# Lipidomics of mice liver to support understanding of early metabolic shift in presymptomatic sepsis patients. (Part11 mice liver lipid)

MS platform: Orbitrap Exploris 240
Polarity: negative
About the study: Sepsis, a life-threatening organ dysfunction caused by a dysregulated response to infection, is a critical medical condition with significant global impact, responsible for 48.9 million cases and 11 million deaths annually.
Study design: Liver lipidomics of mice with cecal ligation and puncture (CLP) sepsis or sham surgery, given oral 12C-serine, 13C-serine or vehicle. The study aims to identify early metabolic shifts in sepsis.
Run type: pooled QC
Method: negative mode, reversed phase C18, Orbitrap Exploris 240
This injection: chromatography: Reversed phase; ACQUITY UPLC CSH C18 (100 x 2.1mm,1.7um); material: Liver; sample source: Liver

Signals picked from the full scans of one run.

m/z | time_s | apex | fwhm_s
1253.214 | 868 | 5.9e5 | 23
1342.265 | 868 | 4.2e5 | 5
1373.161 | 868 | 4.0e5 | 15
201.071 | 868 | 3.2e5 | 6
878.216 | 868 | 2.7e5 | 5
1325.201 | 868 | 2.4e5 | 15
952.236 | 868 | 2.2e5 | 6
644.851 | 868 | 1.9e5 | 35
1448.241 | 868 | 1.6e5 | 7
560.885 | 868 | 1.5e5 | 6
1464.214 | 868 | 1.4e5 | 16
1476.210 | 869 | 3.2e5 | 6
1475.211 | 869 | 2.0e5 | 7
1486.230 | 869 | 2.1e5 | 3
300.902 | 869 | 1.7e5 | 57
1438.209 | 871 | 1.5e5 | 10
1361.209 | 872 | 5.7e5 | 12
1285.194 | 873 | 8.7e5 | 10
1283.194 | 873 | 5.6e5 | 10
1313.206 | 873 | 3.8e5 | 9
1306.206 | 873 | 2.1e5 | 10
341.049 | 873 | 1.6e5 | 6
299.002 | 873 | 1.6e5 | 10
493.242 | 873 | 1.5e5 | 10
684.607 | 873 | 3.3e5 | 3
210.950 | 873 | 1.8e5 | 10
694.635 | 874 | 7.1e5 | 4
1376.248 | 874 | 2.0e5 | 8
1252.215 | 874 | 1.2e6 | 23
1026.163 | 874 | 5.0e5 | 10
1454.261 | 874 | 1.7e5 | 10
1331.306 | 875 | 1.2e6 | 5
1117.211 | 875 | 3.3e5 | 9
668.619 | 875 | 2.3e5 | 3
1382.299 | 876 | 3.9e5 | 4
1427.338 | 876 | 2.3e5 | 5
1097.201 | 876 | 8.6e5 | 9
1381.300 | 876 | 2.5e5 | 4
1342.194 | 876 | 1.6e5 | 3
1224.229 | 877 | 4.3e5 | 6
1301.244 | 877 | 3.9e5 | 6
1101.200 | 877 | 3.3e5 | 8
1223.229 | 877 | 3.2e5 | 6
706.636 | 878 | 1.7e5 | 3
697.610 | 878 | 2.2e5 | 5
670.591 | 879 | 5.4e5 | 5
966.196 | 879 | 2.8e5 | 5
1293.225 | 880 | 1.3e6 | 5
951.235 | 880 | 3.5e5 | 4
1026.254 | 880 | 1.8e5 | 6
598.854 | 880 | 1.6e5 | 9
1300.222 | 880 | 1.4e5 | 3
240.058 | 880 | 1.4e6 | 4
241.056 | 880 | 1.1e6 | 4
1173.289 | 880 | 8.5e5 | 3
1483.344 | 880 | 7.3e5 | 4
387.097 | 880 | 6.4e5 | 3
298.047 | 880 | 6.4e5 | 3
1482.345 | 880 | 4.8e5 | 4
299.044 | 880 | 4.6e5 | 3
582.880 | 880 | 3.6e5 | 35
1495.359 | 880 | 3.4e5 | 4
1470.611 | 880 | 3.4e5 | 3
1099.274 | 880 | 2.7e5 | 4
1247.306 | 880 | 2.7e5 | 3
1238.145 | 880 | 2.6e5 | 5
877.215 | 880 | 2.3e5 | 4
1470.561 | 880 | 2.3e5 | 3
1445.240 | 880 | 1.6e5 | 7
1379.228 | 880 | 1.6e5 | 46
203.087 | 881 | 4.4e5 | 5
362.941 | 881 | 3.0e5 | 14
1235.150 | 881 | 2.8e5 | 4
878.217 | 881 | 2.6e5 | 4
203.074 | 881 | 2.5e5 | 4
743.139 | 882 | 1.3e6 | 6
1313.187 | 882 | 2.8e5 | 4
1380.228 | 882 | 2.4e5 | 9
201.071 | 882 | 2.0e5 | 5
718.855 | 882 | 1.5e5 | 9
339.200 | 882 | 1.7e5 | 402
1427.120 | 882 | 1.6e5 | 21
1374.246 | 884 | 2.0e5 | 8
1377.244 | 884 | 1.8e5 | 7
1451.263 | 884 | 1.9e5 | 29
1287.282 | 884 | 1.7e5 | 3
221.025 | 886 | 3.1e5 | 205
1499.159 | 886 | 2.2e5 | 6
341.049 | 886 | 1.4e5 | 8
493.242 | 886 | 2.1e5 | 7
210.950 | 886 | 1.9e5 | 8
713.574 | 886 | 1.7e5 | 4
1433.213 | 886 | 1.7e5 | 14
785.536 | 886 | 1.5e5 | 4
256.955 | 887 | 1.9e5 | 8
299.002 | 887 | 1.9e5 | 7
1173.289 | 888 | 2.7e5 | 5
1246.235 | 888 | 1.4e5 | 7
1225.227 | 889 | 5.0e5 | 8
1302.245 | 889 | 4.8e5 | 10
